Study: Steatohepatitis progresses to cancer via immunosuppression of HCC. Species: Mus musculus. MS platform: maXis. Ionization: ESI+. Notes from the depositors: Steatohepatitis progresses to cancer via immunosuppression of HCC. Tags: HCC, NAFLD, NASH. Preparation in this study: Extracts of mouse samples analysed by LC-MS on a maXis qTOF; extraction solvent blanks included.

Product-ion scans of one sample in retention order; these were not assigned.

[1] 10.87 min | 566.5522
mz & abundance \\
145.0518 & 7 \\
184.0736 & 11 \\
189.1597 & 6 \\
264.2706 & 5 \\
266.2834 & 5 \\
270.2797 & 6 \\
282.2809 & 19 \\
300.2903 & 28 \\
301.2936 & 5 \\
425.3200 & 5 \\
490.3811 & 5 \\
533.0015 & 5 \\
548.5472 & 5 \\
566.5510 & 100 \\

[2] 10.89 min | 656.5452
mz & abundance \\
95.0839 & 15 \\
123.1186 & 36 \\
261.2194 & 20 \\
279.2354 & 55 \\
297.2404 & 52 \\
309.1583 & 13 \\
315.2557 & 73 \\
325.2737 & 32 \\
337.2369 & 100 \\
347.2494 & 25 \\
448.3073 & 14 \\
654.4980 & 13 \\
654.5308 & 15 \\
656.5370 & 59 \\

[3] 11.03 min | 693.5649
mz & abundance \\
109.1047 & 5 \\
184.0755 & 6 \\
271.1641 & 4 \\
297.8507 & 4 \\
299.2517 & 5 \\
374.2501 & 5 \\
375.2251 & 4 \\
551.5046 & 29 \\
552.5156 & 5 \\
555.3616 & 5 \\
609.4162 & 5 \\
690.5825 & 6 \\
691.5208 & 11 \\
693.5656 & 100 \\

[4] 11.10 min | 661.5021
mz & abundance \\
299.2568 & 7 \\
337.2351 & 4 \\
363.2619 & 4 \\
364.2595 & 4 \\
439.2038 & 4 \\
495.2701 & 10 \\
522.4907 & 6 \\
523.4916 & 5 \\
524.5031 & 10 \\
551.3286 & 7 \\
658.5456 & 17 \\
659.4456 & 5 \\
659.4985 & 6 \\
661.5024 & 100 \\

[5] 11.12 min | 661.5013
mz & abundance \\
285.2450 & 5 \\
299.2606 & 10 \\
383.1393 & 9 \\
495.2677 & 6 \\
521.4988 & 11 \\
522.4947 & 13 \\
523.4807 & 5 \\
524.5029 & 11 \\
551.3299 & 7 \\
607.3895 & 6 \\
658.4632 & 9 \\
658.5438 & 29 \\
659.4825 & 10 \\
661.5020 & 100 \\

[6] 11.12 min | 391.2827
mz & abundance \\
114.0623 & 6 \\
172.9513 & 7 \\
188.1272 & 7 \\
219.0784 & 9 \\
253.0758 & 8 \\
256.0581 & 7 \\
258.0695 & 8 \\
279.2680 & 5 \\
354.3724 & 7 \\
368.7899 & 8 \\
377.3263 & 7 \\
385.3712 & 6 \\
389.2565 & 6 \\
391.2820 & 100 \\

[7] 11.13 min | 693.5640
mz & abundance \\
191.1297 & 3 \\
299.2593 & 3 \\
353.2749 & 3 \\
551.4523 & 3 \\
551.5042 & 23 \\
552.5135 & 8 \\
553.5161 & 4 \\
690.4921 & 3 \\
690.5276 & 4 \\
690.6257 & 3 \\
691.4123 & 3 \\
691.5158 & 5 \\
691.5551 & 5 \\
693.5638 & 100 \\

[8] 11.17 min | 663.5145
mz & abundance \\
253.2156 & 12 \\
285.2442 & 13 \\
299.2591 & 28 \\
327.0803 & 12 \\
383.1462 & 13 \\
439.2032 & 19 \\
495.2668 & 20 \\
522.4863 & 42 \\
523.4902 & 27 \\
524.5013 & 23 \\
551.3270 & 29 \\
607.3932 & 16 \\
661.5114 & 48 \\
663.5165 & 100 \\

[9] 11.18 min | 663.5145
mz & abundance \\
285.2488 & 38 \\
299.2544 & 72 \\
364.2625 & 34 \\
495.2765 & 57 \\
522.4914 & 92 \\
523.4953 & 51 \\
524.5100 & 35 \\
551.3305 & 64 \\
607.3939 & 34 \\
608.4033 & 21 \\
660.4952 & 23 \\
660.5618 & 23 \\
661.5377 & 92 \\
663.5139 & 100 \\

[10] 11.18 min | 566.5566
mz & abundance \\
264.2705 & 14 \\
282.2795 & 45 \\
283.2828 & 9 \\
300.2962 & 24 \\
310.3056 & 7 \\
311.3176 & 8 \\
313.2594 & 7 \\
546.4976 & 7 \\
548.5250 & 16 \\
550.3792 & 7 \\
563.5185 & 8 \\
564.3965 & 7 \\
564.5060 & 16 \\
566.5557 & 100 \\

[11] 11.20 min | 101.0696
mz & abundance \\
76.0363 & 7 \\
88.9985 & 6 \\
101.0707 & 100 \\

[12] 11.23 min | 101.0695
mz & abundance \\
98.0058 & 23 \\
101.0706 & 100 \\

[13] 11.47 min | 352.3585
mz & abundance \\
88.1089 & 21 \\
163.1084 & 8 \\
170.1517 & 10 \\
172.0901 & 12 \\
175.1353 & 11 \\
184.0738 & 11 \\
185.1140 & 8 \\
198.1919 & 12 \\
254.2480 & 9 \\
349.7307 & 10 \\
350.2584 & 10 \\
350.2694 & 11 \\
350.3188 & 36 \\
352.3585 & 100 \\

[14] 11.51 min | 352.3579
mz & abundance \\
86.0513 & 9 \\
100.0610 & 9 \\
123.0417 & 10 \\
126.0970 & 8 \\
143.0718 & 5 \\
196.1583 & 8 \\
212.1971 & 6 \\
226.2156 & 5 \\
247.2271 & 5 \\
263.2403 & 7 \\
312.3286 & 8 \\
350.1673 & 6 \\
350.3254 & 8 \\
352.3564 & 100 \\

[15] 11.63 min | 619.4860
mz & abundance \\
321.2467 & 8 \\
322.2458 & 7 \\
431.1931 & 4 \\
432.2007 & 3 \\
460.2393 & 5 \\
462.3288 & 3 \\
533.2576 & 3 \\
561.3110 & 3 \\
616.4841 & 5 \\
616.6114 & 3 \\
617.4921 & 6 \\
617.5407 & 4 \\
617.5770 & 4 \\
619.4932 & 100 \\

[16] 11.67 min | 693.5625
mz & abundance \\
101.0671 & 5 \\
184.0738 & 8 \\
272.1776 & 3 \\
299.2585 & 3 \\
313.2731 & 4 \\
549.5060 & 3 \\
551.5115 & 35 \\
552.5140 & 11 \\
663.4366 & 4 \\
678.1617 & 4 \\
690.5542 & 9 \\
691.4583 & 4 \\
691.5353 & 11 \\
693.5640 & 100 \\

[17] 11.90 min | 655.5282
mz & abundance \\
80.0571 & 2 \\
173.1362 & 2 \\
226.1316 & 3 \\
263.2291 & 4 \\
324.3026 & 2 \\
345.7007 & 2 \\
346.2508 & 3 \\
507.4333 & 2 \\
617.5610 & 5 \\
618.5593 & 5 \\
635.5705 & 2 \\
652.4355 & 3 \\
653.5123 & 7 \\
655.5291 & 100 \\

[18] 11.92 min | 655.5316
mz & abundance \\
243.1633 & 3 \\
280.2637 & 2 \\
307.2657 & 4 \\
346.2479 & 4 \\
362.7417 & 3 \\
451.2821 & 3 \\
546.8306 & 3 \\
617.5602 & 6 \\
618.5553 & 7 \\
641.5679 & 2 \\
652.4812 & 4 \\
653.4603 & 4 \\
653.5060 & 10 \\
655.5273 & 100 \\

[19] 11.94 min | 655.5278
mz & abundance \\
101.0573 & 1 \\
103.0740 & 2 \\
237.1456 & 2 \\
240.1283 & 2 \\
309.2814 & 6 \\
571.5164 & 2 \\
618.5674 & 4 \\
637.4282 & 2 \\
637.7349 & 2 \\
652.4529 & 2 \\
652.5179 & 2 \\
653.3923 & 2 \\
653.5126 & 6 \\
655.5285 & 100 \\

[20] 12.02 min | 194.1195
mz & abundance \\
135.0222 & 7 \\
135.0437 & 20 \\
136.0486 & 7 \\
194.1193 & 100 \\

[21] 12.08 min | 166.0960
mz & abundance \\
83.0562 & 9 \\
109.0778 & 4 \\
120.0811 & 21 \\
123.0528 & 10 \\
124.0902 & 15 \\
125.0905 & 7 \\
126.1036 & 10 \\
148.0932 & 7 \\
151.0553 & 9 \\
166.0999 & 100 \\

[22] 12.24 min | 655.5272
mz & abundance \\
131.0878 & 3 \\
174.0593 & 3 \\
191.1413 & 2 \\
229.0521 & 2 \\
263.2409 & 2 \\
264.2478 & 2 \\
279.2722 & 2 \\
283.7055 & 3 \\
317.2230 & 2 \\
588.9791 & 2 \\
617.5601 & 3 \\
646.3553 & 2 \\
653.5138 & 8 \\
655.5301 & 100 \\

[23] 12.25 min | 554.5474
mz & abundance \\
175.1403 & 7 \\
211.2076 & 7 \\
251.2347 & 6 \\
280.3038 & 7 \\
282.2823 & 15 \\
296.2925 & 6 \\
298.2701 & 13 \\
300.2904 & 31 \\
310.3101 & 9 \\
314.2211 & 7 \\
328.3222 & 13 \\
551.5349 & 13 \\
551.6338 & 8 \\
554.5505 & 100 \\

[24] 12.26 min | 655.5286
mz & abundance \\
103.0755 & 3 \\
132.0941 & 2 \\
161.1362 & 2 \\
247.1628 & 3 \\
282.2800 & 2 \\
310.2428 & 2 \\
328.1312 & 2 \\
416.2899 & 2 \\
554.5175 & 2 \\
617.5406 & 5 \\
619.5558 & 2 \\
653.5105 & 9 \\
653.5736 & 2 \\
655.5297 & 100 \\

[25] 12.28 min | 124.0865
mz & abundance \\
123.0901 & 3 \\
123.1435 & 1 \\
123.9624 & 2 \\
124.0395 & 35 \\
124.0862 & 100 \\

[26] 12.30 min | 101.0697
mz & abundance \\
98.0049 & 9 \\
101.0700 & 100 \\

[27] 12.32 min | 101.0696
mz & abundance \\
98.0034 & 13 \\
99.0059 & 7 \\
101.0695 & 100 \\

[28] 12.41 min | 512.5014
mz & abundance \\
95.0826 & 11 \\
135.1165 & 14 \\
142.0194 & 10 \\
142.9381 & 15 \\
233.2336 & 10 \\
252.2681 & 17 \\
256.2663 & 14 \\
257.2598 & 12 \\
264.2761 & 17 \\
270.2819 & 13 \\
282.2788 & 56 \\
283.2832 & 34 \\
300.2914 & 100 \\
301.2925 & 30 \\

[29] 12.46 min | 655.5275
mz & abundance \\
131.0132 & 2 \\
159.1402 & 2 \\
194.1338 & 2 \\
245.2199 & 2 \\
309.2867 & 2 \\
333.1404 & 2 \\
409.7520 & 2 \\
571.5206 & 2 \\
617.5420 & 4 \\
652.5445 & 2 \\
652.6645 & 3 \\
653.5114 & 7 \\
653.5629 & 2 \\
655.5307 & 100 \\

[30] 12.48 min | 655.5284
mz & abundance \\
134.0250 & 2 \\
161.1376 & 2 \\
275.1646 & 2 \\
289.1821 & 2 \\
321.2867 & 2 \\
346.2498 & 3 \\
347.2586 & 2 \\
438.7968 & 2 \\
571.5156 & 2 \\
617.5515 & 2 \\
618.5457 & 2 \\
652.4186 & 2 \\
653.5166 & 4 \\
655.5286 & 100 \\
